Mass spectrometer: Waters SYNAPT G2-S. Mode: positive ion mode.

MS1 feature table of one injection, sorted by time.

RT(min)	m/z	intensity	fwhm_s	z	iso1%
1.60	339.156	2.6e3	4	-	-
1.60	177.055	2.4e3	6	-	-
1.60	263.105	1.7e3	9	-	-
1.60	206.082	1.6e3	8	-	-
1.60	227.091	1.6e3	11	-	-
1.62	197.092	4.5e3	6	-	-
1.62	237.123	3.3e3	4	-	-
1.62	223.144	3.1e3	7	-	-
1.65	261.145	6.0e3	7	-	-
1.65	277.118	3.2e3	11	-	-
1.67	219.115	4.9e3	6	-	-
1.67	127.039	4.8e3	10	-	-
1.67	155.071	4.6e3	8	-	-
1.67	178.086	4.0e3	7	-	-
1.67	211.144	2.7e3	8	-	-
1.68	152.071	4.3e3	6	-	-
1.68	110.061	3.4e3	8	-	-
1.70	214.144	5.7e3	9	-	-
1.70	623.124	4.5e3	7	-	-
1.70	323.161	1.9e3	15	-	-
1.73	133.086	5.0e3	12	-	-
1.75	449.107	4.5e3	4	-	-
1.77	146.060	4.7e3	4	-	-
1.77	202.107	3.8e3	3	-	-
1.77	149.060	2.1e3	8	-	-
1.77	213.124	1.7e3	12	-	-
1.77	107.050	1.5e3	9	-	-
1.79	137.060	6.9e3	3	-	-
1.79	332.134	6.9e3	4	-	-
1.79	130.050	4.6e3	18	-	-
1.79	131.086	4.0e3	6	-	-
1.79	237.160	2.7e3	4	-	-
1.79	445.264	2.6e3	4	-	-
1.79	274.110	2.6e3	11	-	-
1.79	255.134	2.5e3	5	-	-
1.79	186.058	2.0e3	5	-	-
1.79	250.110	1.7e3	6	-	-
1.79	279.093	1.4e3	4	-	-
1.79	209.081	1.0e3	5	-	-
1.80	254.102	7.0e3	4	-	-
1.80	265.155	6.6e3	4	-	-
1.80	221.129	4.6e3	3	-	-
1.80	178.086	3.8e3	5	-	-
1.80	248.129	3.7e3	7	-	-
1.80	205.097	3.3e3	6	-	-
1.80	117.071	1.3e3	9	-	-
1.80	223.133	1.2e3	7	-	-
1.82	134.060	6.6e3	5	-	-
1.82	427.135	6.3e3	4	-	-
1.82	192.102	5.5e3	4	-	-
1.82	180.102	5.5e3	5	-	-
1.82	149.096	5.0e3	14	-	-
1.82	246.170	4.1e3	5	-	-
1.82	406.206	3.6e3	3	-	-
1.82	167.107	3.2e3	5	-	-
1.82	163.112	2.5e3	8	-	-
1.82	145.101	2.5e3	15	-	-
1.82	152.107	2.0e3	7	-	-
1.82	121.065	1.8e3	21	-	-
1.82	153.091	1.7e3	8	-	-
1.82	204.102	1.3e3	9	-	-
1.84	316.212	5.7e3	3	-	-
1.84	243.065	5.5e3	6	-	-
1.84	158.060	3.3e3	4	-	-
1.84	240.123	3.0e3	15	-	-
1.84	242.139	2.3e3	10	-	-
1.84	241.086	1.8e3	8	-	-
1.84	360.201	1.7e3	13	-	-
1.84	119.086	1.7e3	8	-	-
1.84	281.150	1.6e3	11	-	-
1.84	229.119	1.3e3	13	-	-
1.85	130.065	7.0e3	5	-	-
1.85	195.101	6.7e3	3	-	-
1.85	565.155	3.6e3	4	-	-
1.85	174.056	3.3e3	3	-	-
1.85	168.102	2.1e3	6	-	-
1.85	158.081	1.9e3	7	-	-
1.87	330.191	4.8e3	6	-	-
1.87	181.086	4.2e3	6	-	-
1.87	163.076	2.8e3	6	-	-
1.87	211.133	1.6e3	9	-	-
1.87	188.107	1.4e3	6	-	-
1.89	189.127	6.8e3	6	-	-
1.89	261.090	6.7e3	4	-	-
1.89	166.086	6.5e3	4	-	-
1.89	132.102	6.0e3	4	-	-
1.89	231.112	5.6e3	6	-	-
1.89	180.066	4.7e3	8	-	-
1.89	201.124	4.1e3	7	-	-
1.89	207.138	3.9e3	9	-	-
1.89	168.081	2.8e3	5	-	-
1.89	211.108	1.3e3	9	-	-
1.89	323.159	9.7e2	7	-	-
1.92	331.132	6.8e3	5	-	-
1.92	177.055	6.3e3	4	-	-
1.92	151.112	4.2e3	6	-	-
1.92	143.073	3.8e3	9	-	-
1.92	345.159	3.0e3	9	-	-
1.92	151.075	1.8e3	5	-	-
1.92	333.146	1.3e3	6	-	-
